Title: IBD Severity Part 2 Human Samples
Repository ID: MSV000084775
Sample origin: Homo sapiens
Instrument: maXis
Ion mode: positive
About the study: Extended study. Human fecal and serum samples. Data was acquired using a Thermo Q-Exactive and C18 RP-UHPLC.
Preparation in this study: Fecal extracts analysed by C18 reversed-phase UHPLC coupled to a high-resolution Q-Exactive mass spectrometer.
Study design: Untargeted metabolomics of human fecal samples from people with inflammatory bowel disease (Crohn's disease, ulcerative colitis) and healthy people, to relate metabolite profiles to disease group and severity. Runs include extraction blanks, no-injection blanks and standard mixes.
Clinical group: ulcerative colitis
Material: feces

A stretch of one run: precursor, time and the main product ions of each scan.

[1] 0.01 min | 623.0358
289.9411 4
331.9523 9
351.9586 6
353.9533 4
393.9702 19
413.9781 11
415.9737 9
455.9860 16
457.9810 5
475.9949 18
477.9878 32
478.9838 4
540.0054 87
541.0084 11
558.0137 27
623.0317 100

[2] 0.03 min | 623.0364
289.9415 4
331.9552 10
351.9572 7
393.9709 14
413.9752 13
415.9711 12
455.9875 16
457.9836 4
475.9933 18
477.9882 32
540.0054 91
541.0063 10
558.0165 31
623.0314 100

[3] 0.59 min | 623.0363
331.9530 6
351.9611 4
353.9536 5
393.9705 15
395.9709 4
413.9769 9
415.9730 8
455.9866 16
475.9917 14
477.9875 28
540.0068 77
541.0078 11
558.0162 27
623.0308 100

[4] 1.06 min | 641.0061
447.1903 25
549.9076 25
602.0232 100
641.0010 34

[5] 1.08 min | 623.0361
269.9356 4
289.9417 4
331.9536 9
351.9594 7
393.9705 16
413.9765 9
415.9702 11
455.9922 13
457.9838 4
475.9911 18
477.9898 33
540.0056 90
541.0107 11
558.0168 29
623.0314 100

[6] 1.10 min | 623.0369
329.9576 4
331.9533 11
351.9612 5
353.9547 6
393.9718 21
413.9754 14
415.9727 13
455.9857 14
475.9944 16
477.9906 35
540.0054 91
541.0078 12
558.0175 29
623.0312 100

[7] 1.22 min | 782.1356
144.0799 100
145.0836 14
157.0822 8
161.1066 33
162.1073 5
622.0272 26

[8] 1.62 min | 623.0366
287.9475 4
289.9416 4
331.9528 8
351.9603 6
393.9705 17
413.9788 11
415.9707 10
455.9866 13
457.9822 4
475.9933 15
477.9888 29
478.9971 5
540.0067 80
541.0077 10
558.0172 25
623.0314 100

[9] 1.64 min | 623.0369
125.9900 4
289.9427 5
331.9536 6
333.9492 4
351.9585 5
393.9689 15
413.9777 7
415.9732 9
455.9886 14
457.9811 4
475.9938 10
477.9888 31
540.0059 79
541.0093 9
558.0182 22
559.0179 4
623.0325 100

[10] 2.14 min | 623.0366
331.9550 8
351.9579 7
393.9691 20
413.9774 10
415.9709 12
455.9865 15
457.9846 4
475.9942 19
477.9881 33
478.9882 4
540.0054 94
541.0054 9
558.0155 29
559.0155 5
623.0320 100

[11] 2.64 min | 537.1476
70.0643 6
110.0687 4
136.0737 5
139.0418 3
201.1002 3
205.0158 93
206.0157 3
223.0272 86
224.0320 11
241.0380 100
242.0397 5
245.0309 3
259.0517 13
259.1066 3
260.0534 6
371.0793 48
372.0815 9
389.0892 8

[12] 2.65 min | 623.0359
289.9413 5
331.9504 7
351.9574 5
353.9543 4
373.9699 4
393.9716 16
413.9766 10
415.9755 12
455.9876 13
457.9833 7
475.9940 18
477.9882 34
540.0054 95
541.0081 11
558.0169 25
559.0140 4
623.0320 100

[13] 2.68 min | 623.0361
331.9541 5
351.9608 4
393.9656 9
413.9752 11
415.9675 7
455.9874 12
475.9906 16
477.9888 20
540.0055 74
541.0029 8
558.0153 26
623.0320 100

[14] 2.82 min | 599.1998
86.0972 4
173.1043 4
185.0401 11
213.0825 4
215.1427 4
292.1503 4
299.0681 6
311.1219 4
342.1725 6
405.1410 4
437.1386 16
438.1390 4
457.1520 4
461.1161 5
467.1584 29
468.1508 8
478.0770 4
499.1400 4
537.1979 13
599.1953 100

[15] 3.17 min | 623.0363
289.9427 4
331.9536 6
351.9601 8
353.9513 4
393.9688 15
413.9756 8
415.9716 10
455.9868 13
457.9834 4
475.9927 17
477.9894 29
540.0046 83
541.0115 8
558.0135 24
623.0313 100

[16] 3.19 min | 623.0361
269.9344 4
289.9421 5
329.9590 4
331.9535 10
351.9570 4
352.9487 4
393.9707 12
413.9778 12
415.9716 11
455.9882 15
457.9801 7
475.9954 19
477.9886 32
540.0054 89
541.0107 12
558.0162 31
559.0178 5
623.0319 100

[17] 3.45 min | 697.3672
136.0421 2
156.0765 2
197.1236 2
215.1430 2
247.0972 2
253.1295 2
262.1195 2
319.0656 1
346.1350 1
367.1863 2
383.0895 2
517.1328 2
570.8214 1
622.0273 2
697.3638 100

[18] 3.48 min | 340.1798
58.0647 6
136.0747 13
141.0987 7
164.0688 14
180.1017 10
181.0550 8
208.0944 7
251.0938 8
315.6581 11
337.6690 20
338.1725 9
340.1770 100

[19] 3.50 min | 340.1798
127.0327 27
164.0703 100
165.0725 38
182.0806 36
183.0820 24
189.0843 18
216.0775 22
251.1154 21
305.1916 22
337.6707 31
338.1644 21
340.1778 69

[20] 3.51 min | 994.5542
671.3253 6
672.3363 5
768.3758 100
769.3847 39
770.3712 7
994.5457 58

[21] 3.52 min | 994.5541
671.3252 4
768.3774 100
769.3854 39
770.3823 12
994.5475 46

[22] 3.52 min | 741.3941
75.0544 2
155.0904 2
247.1128 4
263.1388 3
477.0192 2
566.3444 2
587.1559 2
643.9970 4
741.3892 100

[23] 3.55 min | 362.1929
86.0955 5
89.0572 5
110.0575 4
133.0877 10
187.1380 5
206.1132 6
209.0939 4
337.6714 10
359.1752 5
359.6878 13
360.1815 5
362.1907 100

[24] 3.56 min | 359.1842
86.0959 33
99.0435 8
159.0798 8
161.0650 9
170.0583 7
180.1060 11
189.0428 9
199.1801 18
207.0538 7
218.1064 16
233.0648 9
240.1128 14
241.1268 7
251.0760 7
277.0972 15
280.7005 6
297.0842 6
315.1531 15
321.1241 10
337.1715 15
346.9846 7
359.1805 100

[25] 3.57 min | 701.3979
120.0798 1
123.0408 1
180.1001 2
333.1385 1
554.2073 1
559.2431 1
612.8145 1
622.0375 1
644.0045 2
665.1060 1
697.3102 1
698.3680 1
701.3936 100

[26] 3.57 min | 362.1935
84.0805 11
119.0853 15
130.0646 10
133.0855 24
180.0995 17
187.1455 22
189.1273 10
198.1242 10
233.0667 11
235.1437 9
266.1554 10
277.0919 9
281.0588 10
284.0585 10
309.1895 9
310.9046 9
337.6705 10
356.9312 9
359.1875 12
359.6833 25
360.1909 15
362.1885 100

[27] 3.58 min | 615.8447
120.0813 10
131.0800 15
159.0758 45
229.1540 100
230.1577 23
246.1041 20
268.1353 7
304.0860 8
305.0952 8
470.2852 9
472.2909 14
493.2811 39
493.7959 29
494.2872 8
527.7983 13
531.2411 8
536.8047 29
537.3047 10
538.7554 8
613.3314 8
614.3386 9
615.8380 32

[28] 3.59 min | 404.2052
133.0833 7
149.0166 6
180.1012 22
206.1170 10
208.0453 5
277.1101 8
279.1345 10
309.0912 6
311.6706 7
331.1506 6
385.1237 6
397.1376 7
402.1740 6
402.1962 8
404.2010 100

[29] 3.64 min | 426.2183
170.0740 3
178.1135 3
180.1000 27
217.0972 3
254.0778 3
278.1366 3
283.1158 3
306.2176 6
317.1150 5
349.0800 3
349.1741 4
401.6962 3
423.1981 5
423.7135 6
426.2138 100

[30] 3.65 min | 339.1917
120.0794 7
122.0588 4
124.0745 16
124.9904 5
136.0744 92
138.0890 8
164.0692 100
165.0702 15
182.0816 7
200.9306 6

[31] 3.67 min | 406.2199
89.0606 3
128.1054 2
133.0845 3
136.0752 1
154.0890 1
155.0651 2
177.1135 2
180.0991 5
216.1199 1
221.1399 2
258.1190 1
261.0989 3
261.1266 1
262.1029 2
279.1338 2
303.1113 1
305.0426 1
359.1183 2
403.2032 6
403.7056 6
404.2151 2
406.2165 100

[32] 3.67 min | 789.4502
135.0891 1
151.0831 1
326.1704 1
397.1557 1
526.2791 1
564.1487 1
566.7233 1
577.2535 1
609.8796 1
622.0257 1
786.4213 1
787.4230 1
789.4436 100

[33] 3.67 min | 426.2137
134.0946 3
136.0738 5
168.1030 4
180.1007 100
181.1053 10
304.1251 4
305.1884 7
424.2727 3
426.2161 11

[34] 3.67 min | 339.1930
134.0926 5
136.0743 66
137.0752 4
163.0295 4
164.0690 100
165.0762 11
180.1026 4
182.0796 7
199.1123 4
210.0801 4
217.0927 4

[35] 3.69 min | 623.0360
331.9535 4
333.9450 4
393.9717 12
413.9751 9
415.9717 8
455.9868 12
457.9814 6
475.9932 13
477.9902 31
540.0062 86
541.0076 8
558.0193 26
623.0325 100

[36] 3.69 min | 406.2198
86.0964 3
89.0585 5
136.0739 2
144.0777 3
166.0853 3
177.1136 4
192.0647 2
203.0600 2
248.0900 2
261.0985 3
262.1107 3
271.0966 3
272.1030 2
275.8573 2
278.1001 2
279.1311 5
298.1306 2
324.9779 3
342.1268 2
403.2061 3
403.7101 5
406.2163 100

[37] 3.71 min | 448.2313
120.0791 9
124.0760 6
129.1012 6
144.0858 6
171.1142 7
180.1015 7
201.1278 5
203.1505 5
218.9997 5
220.0935 9
225.1229 9
250.1430 13
251.1454 7
267.1679 10
268.1765 9
282.1723 8
360.1602 5
363.0434 5
405.1578 12
428.2334 5
446.3362 6
448.2257 100

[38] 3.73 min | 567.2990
130.0849 4
168.1013 6
180.0989 6
199.0908 5
249.0699 5
271.0710 5
283.1679 4
301.1106 5
304.1768 5
305.1909 6
327.1416 6
463.1062 5
535.7634 6
542.8954 5
553.2976 4
564.2873 21
564.8004 11
565.2067 4
565.2612 5
565.2864 8
565.7767 5
567.2968 100

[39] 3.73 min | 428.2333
89.0582 2
121.1017 1
133.0820 3
180.1023 3
186.0534 1
188.0722 1
231.0566 1
245.1827 1
257.1288 1
285.1289 1
302.1368 1
304.1015 2
360.9366 1
369.1392 1
384.2184 1
408.2752 1
420.1242 1
425.2203 5
425.7230 3
426.2339 3
426.7191 2
428.2304 100

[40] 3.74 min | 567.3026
89.0530 3
133.0835 4
229.1547 4
263.1080 3
289.1344 4
315.1682 4
356.1449 3
367.1152 3
371.6788 4
474.2338 3
509.1918 3
512.1099 3
523.2235 4
529.1268 3
564.2848 23
564.7936 13
565.3158 4
565.7818 3
567.2983 100

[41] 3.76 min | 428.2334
70.0657 6
80.9507 5
130.0922 6
180.1015 11
201.1206 8
226.9505 8
251.1852 5
288.0900 6
301.1246 5
389.1927 100
390.1900 16
408.2137 7
425.2234 11
426.2144 8
426.2541 5
428.2300 89

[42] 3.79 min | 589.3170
89.0601 30
133.0833 17
180.1061 16
287.1544 13
356.2171 13
357.1777 13
361.1872 13
376.1609 13
408.1224 13
428.1772 12
449.1712 14
482.2746 14
497.1898 13
516.6719 14
586.3001 100
586.8027 30
587.2265 21
587.3134 30
587.3545 17

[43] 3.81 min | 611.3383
89.0573 21
133.0847 28
177.0540 12
180.0981 31
243.1232 11
303.1750 12
314.2029 14
344.1719 10
470.2742 14
484.2527 19
593.3040 20
608.3197 73
608.8192 53
609.3227 100

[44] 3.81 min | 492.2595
86.0926 8
180.0987 11
181.1031 5
197.1639 5
229.1552 11
261.1607 19
301.0944 5
351.1205 5
387.0884 5
394.3088 16
395.3118 5
412.3168 39
413.3225 20
414.3305 6
461.2374 5
461.7517 5
463.1161 6
477.2031 7
489.2416 16
489.7461 9
490.2581 7
492.2577 100

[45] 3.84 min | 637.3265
96.0783 5
126.0887 9
227.1714 8
241.1339 5
343.1236 5
343.1637 25
344.1725 100
345.1733 27
468.2513 7
469.2569 29
470.2622 10
512.2427 26
513.2394 5
582.0168 5
585.2626 6
622.0298 7
633.3271 6
633.8359 35
634.3391 36
634.8275 7
635.3473 6
637.3235 63

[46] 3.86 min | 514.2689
86.0959 6
136.0757 8
171.1111 7
180.1014 10
185.1637 6
209.1260 7
213.1584 12
219.1432 7
229.1539 12
255.1212 6
270.1785 6
284.1964 6
430.0791 6
430.4424 5
438.1930 7
447.0936 21
448.0984 10
495.0704 10
512.2286 6
514.2677 100

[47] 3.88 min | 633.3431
81.0646 3
89.0596 9
123.0423 4
133.0849 19
155.0677 4
180.1010 4
260.0902 3
287.1490 3
312.0813 3
415.1483 6
421.2433 3
462.1688 3
525.2889 4
619.2496 3
622.0444 4
630.2301 4
630.3333 16
630.8381 11
631.2311 6
631.3186 5
631.8248 4
633.3359 100

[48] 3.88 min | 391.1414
84.0800 6
132.0816 4
180.1036 6
207.0619 4
211.0746 4
239.0657 9
253.0825 13
268.0786 4
271.0952 62
272.0978 15
281.0825 42
282.0865 16
283.0952 9
285.1069 4
295.0943 8
298.0819 16
301.1129 4
313.1071 100
314.1093 19
355.1194 22
356.1263 4
385.0472 4

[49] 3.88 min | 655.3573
89.0581 6
133.0825 4
177.1107 6
180.0977 8
243.1277 4
305.1856 7
311.0787 3
327.1983 3
348.1288 3
415.2520 4
518.7218 3
593.1757 3
621.2391 3
644.8563 3
652.3488 12
652.8340 12
653.2142 7
653.3419 13
653.8498 3
655.3497 100

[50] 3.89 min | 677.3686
128.0695 6
293.1903 5
333.0688 7
369.1726 6
369.2134 6
431.2937 5
490.1981 15
491.0261 7
516.2506 5
522.2154 14
594.2624 7
596.1014 5
643.3310 6
647.2846 10
674.2775 6
674.3542 28
674.6925 6
674.8656 10
675.3547 12
677.3603 100

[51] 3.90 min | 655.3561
133.0840 9
173.0788 3
203.1450 3
297.1530 2
305.1917 2
333.0665 3
380.1267 3
403.2393 2
615.2441 3
621.2501 3
622.0334 2
635.2020 2
644.3618 4
652.2127 2
652.3450 20
652.8444 7
653.2150 3
653.2897 4
653.3516 7
653.8430 2
655.3500 100

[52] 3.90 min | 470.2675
83.0833 4
110.0699 8
124.0726 5
126.0915 5
156.0760 10
166.0869 21
178.0877 5
180.1032 7
181.1030 4
182.0910 18
272.1485 4
285.1608 6
303.1680 3
344.1747 6
345.1798 100
346.1843 19
347.1904 5
470.2633 20

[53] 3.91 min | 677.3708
133.0852 12
177.1136 6
201.1236 5
217.1059 7
239.1468 5
261.1396 5
357.1452 6
451.1233 5
514.2236 6
528.1935 7
549.1425 4
557.0045 6
576.2040 5
585.4153 4
605.2257 4
627.2556 4
666.8666 5
674.3544 19
674.8502 6
675.2995 8
675.3640 9
677.3649 100

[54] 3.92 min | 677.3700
89.0579 5
177.1127 7
221.1340 3
239.1447 3
305.1881 3
326.1055 3
375.2000 3
377.1483 2
437.2366 3
525.2817 3
528.1710 3
571.4508 2
592.1931 3
647.2628 3
674.2509 3
674.3536 18
674.8561 13
675.2855 3
675.3452 11
675.8572 3
677.3636 100

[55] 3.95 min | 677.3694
89.0591 4
90.0621 3
126.0896 3
133.0839 13
177.1116 7
287.1476 7
305.1617 3
321.1840 3
327.2032 5
331.1727 3
365.1020 3
411.7150 4
437.2326 4
581.1400 3
653.3491 3
666.8713 9
674.0006 3
674.3557 18
674.8510 6
675.0586 3
675.8468 3
677.3641 100

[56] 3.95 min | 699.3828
89.0587 8
133.0876 8
177.1106 7
180.1020 3
221.1381 9
305.1532 3
312.1711 3
321.1709 4
339.1655 3
393.2057 4
523.6998 3
570.1596 3
581.2946 3
622.0190 3
644.0081 18
696.3649 19
696.8723 10
697.2481 4
697.3765 8
697.8716 5
699.3734 100

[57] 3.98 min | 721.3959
133.0857 14
305.1528 5
327.1699 5
376.1647 5
448.2225 5
481.2629 4
601.2647 4
701.4172 4
717.0744 4
718.3956 17
719.3832 9
721.3864 100

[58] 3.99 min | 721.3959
89.0593 4
116.0675 2
133.0849 9
134.0903 3
177.1059 4
180.1017 3
221.1343 3
283.1718 3
317.1440 3
327.2020 3
390.1272 3
415.2451 2
520.9749 3
525.2799 3
563.3002 2
601.2693 3
653.9939 3
710.4038 3
718.3874 12
718.8866 14
719.3835 5
721.3895 100

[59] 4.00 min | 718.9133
89.0584 100
133.0829 99
331.1736 55
375.2009 62
415.2532 53
481.2621 49
491.2423 45
577.1572 45
639.0802 59
716.3134 46

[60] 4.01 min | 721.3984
77.0473 3
89.0588 11
133.0837 22
157.0866 5
177.1106 14
180.0986 5
187.1418 4
298.1666 4
331.1799 3
349.1849 3
395.2000 3
415.2509 3
419.2369 4
569.3124 4
593.1854 4
694.2728 3
710.3871 3
718.3114 4
718.3809 15
718.8832 10
719.3826 8
721.3917 100

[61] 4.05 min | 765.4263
87.0450 9
89.0600 6
133.0843 9
140.0650 7
177.1136 13
303.1785 5
353.1891 6
375.2094 6
474.1677 6
551.4622 6
611.3268 6
644.0051 8
645.0740 6
662.9581 5
754.4212 10
754.9413 6
755.4202 7
762.4047 18
762.9217 9
763.4239 8
763.9221 9
765.4200 100

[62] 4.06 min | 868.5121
123.0432 1
293.1891 1
345.1455 1
377.0028 1
420.2254 1
464.2445 1
506.2086 1
563.3080 2
602.2273 1
603.2381 2
624.2761 2
641.3713 2
866.4637 1
868.5051 100

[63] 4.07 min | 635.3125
70.0665 5
120.0791 6
129.0971 4
168.1021 4
181.1007 5
207.0773 5
210.0938 5
229.1535 11
341.1198 4
343.1304 25
344.1257 5
355.1565 4
373.1465 4
510.1687 8
510.2205 100
511.2285 45
512.2208 10
512.3063 4
520.1922 5
590.2565 5
633.2640 4
635.3082 25
